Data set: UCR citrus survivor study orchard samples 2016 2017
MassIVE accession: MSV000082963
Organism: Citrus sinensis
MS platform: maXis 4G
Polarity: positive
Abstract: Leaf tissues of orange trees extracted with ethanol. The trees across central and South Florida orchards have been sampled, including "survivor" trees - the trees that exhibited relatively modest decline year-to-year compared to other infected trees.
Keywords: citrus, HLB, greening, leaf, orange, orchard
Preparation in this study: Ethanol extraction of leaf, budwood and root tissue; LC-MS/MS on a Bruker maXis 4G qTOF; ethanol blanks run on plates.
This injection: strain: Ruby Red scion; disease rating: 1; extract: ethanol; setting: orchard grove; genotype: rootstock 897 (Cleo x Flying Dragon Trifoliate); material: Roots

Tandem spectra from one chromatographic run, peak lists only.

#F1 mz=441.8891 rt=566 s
- High, > 30 %: 301.252	301.756	441.893
- Mid, 10–30 %: 213.054	297.262	310.254	440.359
- Low, ≤ 10 %: 124.119	171.035	189.157	191.176	241.213	242.228	273.235	302.764	307.044	333.794	336.223

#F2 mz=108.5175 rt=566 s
- High, > 30 %: 87.005	96.009	98.080	105.014
- Mid, 10–30 %: 79.038	95.117

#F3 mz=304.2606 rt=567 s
- High, > 30 %: 302.135	304.264
- Mid, 10–30 %: 203.188	214.904
- Low, ≤ 10 %: 81.035	155.974	172.864	174.954	204.872	221.155	230.938	235.975	244.148	270.857	275.149	287.072	300.167	302.309

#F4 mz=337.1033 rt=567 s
- High, > 30 %: 337.106
- Low, ≤ 10 %: 115.056	145.109	186.874	205.050	215.867	218.866	228.092	249.017	257.875	259.114	274.908	279.919	307.080	310.074	327.975	335.123

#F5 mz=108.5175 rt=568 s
- High, > 30 %: 87.005	96.010	98.000	106.034
- Mid, 10–30 %: 97.010	104.990	106.015

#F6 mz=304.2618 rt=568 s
- High, > 30 %: 302.137	304.260
- Mid, 10–30 %: 111.079	230.906	302.188
- Low, ≤ 10 %: 84.959	122.093	161.130	220.135	220.892	224.871	237.784	247.168	262.024	262.715	284.155	298.912	302.094

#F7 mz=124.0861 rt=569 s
- High, > 30 %: 124.087
- Mid, 10–30 %: 100.031
- Low, ≤ 10 %: 84.958	107.056

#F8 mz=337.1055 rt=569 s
- High, > 30 %: 337.105
- Low, ≤ 10 %: 126.092	133.092	152.067	163.002	164.871	174.008	184.010	188.915	209.068	233.086	240.914	282.132	284.868	291.106	325.099

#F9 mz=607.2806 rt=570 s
- High, > 30 %: 338.102	589.266	607.286
- Mid, 10–30 %: 252.173	310.109	339.108	340.115	590.285	605.263
- Low, ≤ 10 %: 85.062	136.061	161.138	194.098	196.112	267.050	324.121	333.746	522.206

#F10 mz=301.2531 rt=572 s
- High, > 30 %: 282.280	301.251
- Mid, 10–30 %: 179.129	188.137	265.251	283.278
- Low, ≤ 10 %: 93.071	111.115	112.117	125.098	170.127	178.792	184.047	188.101	239.923	247.249	265.274	282.236

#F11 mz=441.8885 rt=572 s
- High, > 30 %: 301.254	301.757	441.893
- Low, ≤ 10 %: 161.075	169.833	178.110	179.129	188.134	203.110	231.159	259.129	282.280	291.213	302.174	310.757	353.191	402.189	440.374

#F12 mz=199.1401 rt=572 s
- High, > 30 %: 97.095	100.075	128.955	138.964	146.014	155.088	158.964	164.968	169.062	174.004	174.972	176.953	176.969	188.024	199.144

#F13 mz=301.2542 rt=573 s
- High, > 30 %: 282.279	301.252
- Mid, 10–30 %: 179.132	265.253	283.284
- Low, ≤ 10 %: 83.087	98.104	121.102	122.099	139.110	181.152	182.149	188.139	241.071	248.251	252.128	261.164	266.261

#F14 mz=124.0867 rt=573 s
- High, > 30 %: 124.088
- Low, ≤ 10 %: 123.089	123.114	123.978	124.039	124.060	124.112

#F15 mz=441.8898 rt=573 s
- High, > 30 %: 301.254	301.750	441.892
- Mid, 10–30 %: 302.257	304.263	338.234
- Low, ≤ 10 %: 151.112	158.157	158.963	181.066	184.014	258.091	266.215	304.754	309.199	355.217	377.284	439.370

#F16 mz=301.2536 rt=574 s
- High, > 30 %: 282.278	301.255
- Mid, 10–30 %: 97.101	247.244
- Low, ≤ 10 %: 83.087	135.078	135.118	138.068	142.129	155.034	170.125	179.129	216.093	218.881	240.236	265.256	269.149	299.145

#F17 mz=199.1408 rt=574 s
- High, > 30 %: 97.066	100.037	115.982	128.952	129.927	130.999	139.006	144.058	158.950	161.094	164.151	176.972	178.119	180.917	181.125
- Mid, 10–30 %: 177.006

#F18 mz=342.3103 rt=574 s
- High, > 30 %: 282.277	301.252
- Mid, 10–30 %: 301.751	302.258
- Low, ≤ 10 %: 83.085	109.104	111.079	114.091	128.102	147.973	162.045	170.149	201.008	265.247	283.264	310.251	337.208	340.190

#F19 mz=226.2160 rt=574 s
- High, > 30 %: 175.036	187.042
- Mid, 10–30 %: 86.055	100.073	109.066	111.115	113.093	117.968	119.047	147.045	163.018	171.968	186.983	201.094	201.968	221.157	226.216
- Low, ≤ 10 %: 149.054

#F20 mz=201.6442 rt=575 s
- High, > 30 %: 113.968	114.955	130.096	155.975	158.963	169.107	170.047	170.119	179.129	181.130	186.052	188.061	188.138	190.138	191.096	197.128	199.146
- Mid, 10–30 %: 176.971

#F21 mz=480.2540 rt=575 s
- High, > 30 %: 196.114	252.175	424.193	425.196	480.252
- Mid, 10–30 %: 146.096	180.079	181.089	182.096	183.101	184.107	197.115	198.127	253.174
- Low, ≤ 10 %: 185.116	241.085	318.221	477.331

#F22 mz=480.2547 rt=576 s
- High, > 30 %: 252.173	424.194	425.197	480.255
- Mid, 10–30 %: 196.112	213.055	252.139	253.172	426.199
- Low, ≤ 10 %: 181.088	250.163	251.069	302.085	318.230	357.132	436.662	438.155	477.352

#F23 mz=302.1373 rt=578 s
- High, > 30 %: 302.136
- Mid, 10–30 %: 244.887
- Low, ≤ 10 %: 111.117	118.000	162.900	173.893	177.167	189.984	190.069	196.864	219.886	232.888	232.993	233.108	241.265	255.884	263.117	263.904

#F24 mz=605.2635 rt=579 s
- High, > 30 %: 310.108	338.102	587.258	605.265
- Mid, 10–30 %: 339.105	340.116	588.260
- Low, ≤ 10 %: 233.117	234.134	248.142	249.152	310.071	311.114	341.120	350.101	364.124	390.132	503.199

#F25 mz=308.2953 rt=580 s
- High, > 30 %: 95.089	291.267	308.297
- Mid, 10–30 %: 81.069	84.090	85.066	97.100	100.078	109.101	111.122	117.963	156.136	170.156	234.201	251.136	252.226	273.256	292.275

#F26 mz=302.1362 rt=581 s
- High, > 30 %: 302.135
- Mid, 10–30 %: 175.039
- Low, ≤ 10 %: 131.000	162.908	173.096	176.049	177.006	215.883	216.992	227.109	227.144	233.918	237.938	258.243	281.928	286.019	300.220	300.293

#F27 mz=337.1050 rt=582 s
- High, > 30 %: 317.250	335.255	337.106
- Mid, 10–30 %: 95.087	123.120	149.132	163.149	187.144	271.241	289.259	318.256
- Low, ≤ 10 %: 81.014	133.099	137.133	150.142	241.190	306.159	317.213

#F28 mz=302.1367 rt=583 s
- High, > 30 %: 302.136
- Low, ≤ 10 %: 81.070	142.079	156.988	162.910	185.889	201.052	228.892	259.872	260.838	262.113	271.076	274.123	283.258	283.281

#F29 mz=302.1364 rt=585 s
- High, > 30 %: 302.133
- Mid, 10–30 %: 169.009	175.039	241.108	287.082
- Low, ≤ 10 %: 80.048	140.952	140.975	155.056	233.131	245.117	257.897	258.908	277.090	279.908	281.007	283.280	287.915

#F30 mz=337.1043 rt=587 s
- High, > 30 %: 337.107
- Mid, 10–30 %: 335.258
- Low, ≤ 10 %: 92.109	95.085	101.985	160.119	170.043	223.149	247.185	274.824	278.068	285.039	313.131	315.143	317.139	318.252	333.863	335.088

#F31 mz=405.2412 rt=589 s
- High, > 30 %: 163.149	189.055	255.101	269.119	281.117	405.244
- Mid, 10–30 %: 81.068	95.084	105.069	131.049	159.040	199.036	203.071	203.180	229.085	243.094	295.134	337.176

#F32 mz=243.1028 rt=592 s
- High, > 30 %: 243.099
- Mid, 10–30 %: 131.051	152.056	159.040	175.034	179.095	185.057	189.027	189.053	203.070	212.085	213.053	227.201	228.889	238.868	240.856
- Low, ≤ 10 %: 201.057	203.972

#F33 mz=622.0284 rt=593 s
- High, > 30 %: 622.029
- Low, ≤ 10 %: 165.067	228.967	285.949	287.000	310.107	310.882	338.097	351.958	373.966	393.300	464.448	475.988	558.021	563.376	565.610	606.703	620.267

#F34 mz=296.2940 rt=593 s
- High, > 30 %: 296.297
- Mid, 10–30 %: 83.085	97.066	97.106	139.119	212.241	233.907	249.882	274.097	279.266
- Low, ≤ 10 %: 111.080	121.097	127.132	131.087	229.081	231.101	254.277	273.964

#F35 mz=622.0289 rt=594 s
- High, > 30 %: 622.023
- Mid, 10–30 %: 540.000
- Low, ≤ 10 %: 161.132	208.967	245.938	250.866	250.944	310.105	338.115	347.962	356.916	393.968	455.979	477.974	478.973	490.102	545.128	609.595

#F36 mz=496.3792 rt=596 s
- High, > 30 %: 496.380
- Mid, 10–30 %: 90.975	109.099	110.057	119.084	121.102	123.111	145.100	162.136	173.134	226.030	252.180	266.966	267.202	363.965	450.000	464.159	494.186

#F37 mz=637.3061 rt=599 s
- High, > 30 %: 581.240	637.305
- Mid, 10–30 %: 147.115	337.017	393.086	525.151	525.183	582.250
- Low, ≤ 10 %: 83.042	86.950	175.019	227.045	241.052	288.691	338.025	396.250	469.058	526.183

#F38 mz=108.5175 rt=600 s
- High, > 30 %: 98.513
- Mid, 10–30 %: 87.002	108.516
- Low, ≤ 10 %: 96.009	98.016	99.510

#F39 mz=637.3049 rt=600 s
- High, > 30 %: 393.090	581.238	637.298
- Mid, 10–30 %: 215.060	329.203	337.020	378.819	394.088	453.235	525.049	525.186	582.258	583.234
- Low, ≤ 10 %: 396.254	413.008	472.740	562.865	604.016

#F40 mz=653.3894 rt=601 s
- High, > 30 %: 653.389
- Mid, 10–30 %: 413.174
- Low, ≤ 10 %: 169.049	227.092	241.214	242.218	245.140	267.120	310.097	337.104	338.099	340.117	409.261	414.178	427.301	429.299	637.304	651.304

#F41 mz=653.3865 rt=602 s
- High, > 30 %: 653.389
- Mid, 10–30 %: 241.219	413.178
- Low, ≤ 10 %: 187.099	227.090	242.219	243.227	245.138	267.117	409.261	410.258	413.106	413.136	414.184	449.295	451.299	453.210	651.311

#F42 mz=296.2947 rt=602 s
- High, > 30 %: 257.249	296.297
- Mid, 10–30 %: 83.085	97.101	109.100	121.102	128.111	135.116	215.092	239.234	275.255	279.274
- Low, ≤ 10 %: 155.037	156.139	175.982	226.054	292.988	294.794

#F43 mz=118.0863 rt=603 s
- High, > 30 %: 118.087
- Mid, 10–30 %: 76.932

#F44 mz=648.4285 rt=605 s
- High, > 30 %: 241.218	245.140	427.308
- Mid, 10–30 %: 129.055	183.174	187.097	242.219	373.187	409.255	413.179	431.228	613.392	646.283	648.433
- Low, ≤ 10 %: 169.084	375.191	428.304	449.290

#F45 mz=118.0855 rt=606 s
- High, > 30 %: 118.086
- Low, ≤ 10 %: 76.935	85.941	97.014

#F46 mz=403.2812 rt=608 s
- High, > 30 %: 403.285
- Mid, 10–30 %: 189.056	246.085	267.811	311.804	336.796	375.166	377.923	390.867	400.342
- Low, ≤ 10 %: 189.007	229.952	270.987	344.748	359.853	381.826	401.290	401.326

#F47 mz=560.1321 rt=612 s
- High, > 30 %: 560.131
- Mid, 10–30 %: 373.096	374.103
- Low, ≤ 10 %: 223.068	224.067	225.064	227.037	288.010	300.071	300.093	301.064	303.064	356.075	358.067	359.077	372.108	375.102	427.387

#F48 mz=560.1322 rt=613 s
- High, > 30 %: 560.134
- Mid, 10–30 %: 372.101	374.102
- Low, ≤ 10 %: 224.057	225.047	226.051	227.042	287.019	300.079	301.064	347.032	356.079	358.063	371.109	375.058	375.124	376.090	470.781

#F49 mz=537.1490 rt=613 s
- High, > 30 %: 223.061	225.043	252.176	285.010	299.064	306.276	355.071	371.102	372.101	373.104
- Mid, 10–30 %: 91.058	224.060	227.041	252.063	281.053	297.095	300.056	357.063

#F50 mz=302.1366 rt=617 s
- High, > 30 %: 302.136
- Mid, 10–30 %: 176.050	284.810
- Low, ≤ 10 %: 172.941	175.039	211.993	214.058	221.901	230.886	259.912	260.055	260.256	262.938	274.046	276.939	277.947	287.151	300.267

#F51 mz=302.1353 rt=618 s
- High, > 30 %: 302.135
- Mid, 10–30 %: 285.295
- Low, ≤ 10 %: 135.114	157.121	229.088	230.896	235.900	244.880	254.861	261.896	282.250	284.308	286.904	298.982

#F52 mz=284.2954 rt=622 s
- High, > 30 %: 284.297
- Mid, 10–30 %: 233.899	261.901	279.911	282.280
- Low, ≤ 10 %: 88.076	113.055	114.092	116.104	116.972	125.100	238.876	243.859	251.906	252.918	261.942	263.890	269.119

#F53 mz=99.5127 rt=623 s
- High, > 30 %: 89.003	97.008	97.032
- Mid, 10–30 %: 92.946	98.009

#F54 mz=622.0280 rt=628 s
- High, > 30 %: 622.028
- Mid, 10–30 %: 540.001
- Low, ≤ 10 %: 118.096	172.956	177.164	178.007	186.965	244.922	265.940	274.929	289.928	309.336	311.959	329.955	330.016	393.965	603.459	619.317

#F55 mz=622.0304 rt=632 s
- High, > 30 %: 622.027
- Mid, 10–30 %: 310.309	311.313
- Low, ≤ 10 %: 92.056	139.074	182.967	196.925	203.180	217.959	225.924	245.992	312.317	337.746	413.966	475.985	538.622	540.015	620.280

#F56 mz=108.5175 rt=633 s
- High, > 30 %: 98.012	99.011	100.013
- Mid, 10–30 %: 97.996

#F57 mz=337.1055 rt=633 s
- High, > 30 %: 337.105
- Low, ≤ 10 %: 125.129	151.096	158.019	177.102	198.209	212.866	218.986	254.083	255.880	274.827	276.816	289.853	296.858	314.216	332.852

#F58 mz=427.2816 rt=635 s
- High, > 30 %: 325.215	409.383	427.280
- Mid, 10–30 %: 108.092	109.100	151.151	189.155	191.178	193.965	205.199	272.079	305.000	330.828	339.305	343.862	378.235	412.339	417.493

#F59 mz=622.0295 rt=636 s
- High, > 30 %: 310.311	622.029
- Mid, 10–30 %: 293.281	311.315	477.990
- Low, ≤ 10 %: 111.079	144.069	203.988	232.920	268.924	269.939	309.245	351.959	433.681	475.994	520.787	540.006	558.017

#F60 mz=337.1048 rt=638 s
- High, > 30 %: 337.106
- Mid, 10–30 %: 106.035	246.072	302.799	319.297
- Low, ≤ 10 %: 111.098	123.115	142.048	262.100	263.239	288.880	289.107	289.292	308.900	311.840	329.884	333.821	334.117

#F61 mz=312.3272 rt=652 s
- High, > 30 %: 312.329
- Mid, 10–30 %: 79.020	97.101	198.177	220.031	237.121	261.269	269.086	270.281
- Low, ≤ 10 %: 88.078	125.126	143.110	149.061	162.906	184.885	185.013	246.028	247.915

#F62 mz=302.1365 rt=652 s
- High, > 30 %: 302.137
- Mid, 10–30 %: 108.990	162.904	234.887	290.042
- Low, ≤ 10 %: 167.877	185.081	201.158	238.980	245.116	251.917	265.863	277.926	280.837	296.870

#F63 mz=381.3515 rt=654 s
- High, > 30 %: 381.354
- Mid, 10–30 %: 145.102	159.116
- Low, ≤ 10 %: 83.086	101.069	119.085	121.101	133.102	147.118	160.125	173.134	184.895	187.069	215.174	255.210	283.239	292.835	358.814

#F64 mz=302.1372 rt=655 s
- High, > 30 %: 302.134
- Mid, 10–30 %: 219.872
- Low, ≤ 10 %: 162.905	174.072	182.891	195.945	211.897	212.896	220.032	220.914	223.197	224.108	230.894	237.874	244.058	251.908	259.921	298.904

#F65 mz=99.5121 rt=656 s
- High, > 30 %: 88.004	97.010
- Mid, 10–30 %: 76.934	93.002	96.008
- Low, ≤ 10 %: 98.007

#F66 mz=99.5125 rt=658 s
- High, > 30 %: 88.004	97.009
- Mid, 10–30 %: 78.999	79.997
- Low, ≤ 10 %: 98.006

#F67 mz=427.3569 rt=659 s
- High, > 30 %: 427.354
- Mid, 10–30 %: 85.102	175.113	215.180	425.366
- Low, ≤ 10 %: 121.100	127.108	143.080	243.174	253.167	257.194	284.818	311.295	312.880	328.807	370.173	394.080	409.351

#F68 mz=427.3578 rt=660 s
- High, > 30 %: 427.359
- Mid, 10–30 %: 81.069	129.045	159.967	167.837	168.101	283.231	310.330	314.147	325.259	338.845	380.797
- Low, ≤ 10 %: 95.086	163.149	189.113	273.255	337.897	397.353

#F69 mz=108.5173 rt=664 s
- High, > 30 %: 98.012
- Mid, 10–30 %: 97.013	106.017

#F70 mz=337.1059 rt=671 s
- High, > 30 %: 337.104
- Low, ≤ 10 %: 107.087	110.103	115.966	123.081	126.005	137.132	175.036	223.897	234.091	243.211	247.185	279.306	304.815	309.897	319.803	335.253	335.277

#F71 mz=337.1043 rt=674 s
- High, > 30 %: 337.102
- Mid, 10–30 %: 335.189
- Low, ≤ 10 %: 111.114	136.867	181.979	200.028	205.112	249.880	256.061	262.892	283.082	290.872	293.878	313.195	335.102

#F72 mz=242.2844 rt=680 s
- High, > 30 %: 242.286
- Mid, 10–30 %: 109.099	130.962	157.078	189.053	201.057	205.189	217.905
- Low, ≤ 10 %: 147.042	175.864	183.079	218.037	218.903	220.981	221.905	235.871

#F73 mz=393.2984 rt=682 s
- High, > 30 %: 393.299
- Low, ≤ 10 %: 93.057	105.050	133.095	145.100	155.994	159.117	163.149	184.018	190.034	233.029	241.105	255.931	281.131	354.819	371.802	380.334	387.321

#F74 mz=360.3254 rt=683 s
- High, > 30 %: 360.323
- Mid, 10–30 %: 137.060	313.095	337.167	353.839	358.332
- Low, ≤ 10 %: 143.959	155.139	200.866	241.200	287.827	294.869	309.900	312.760	323.193	326.901	338.236	358.041
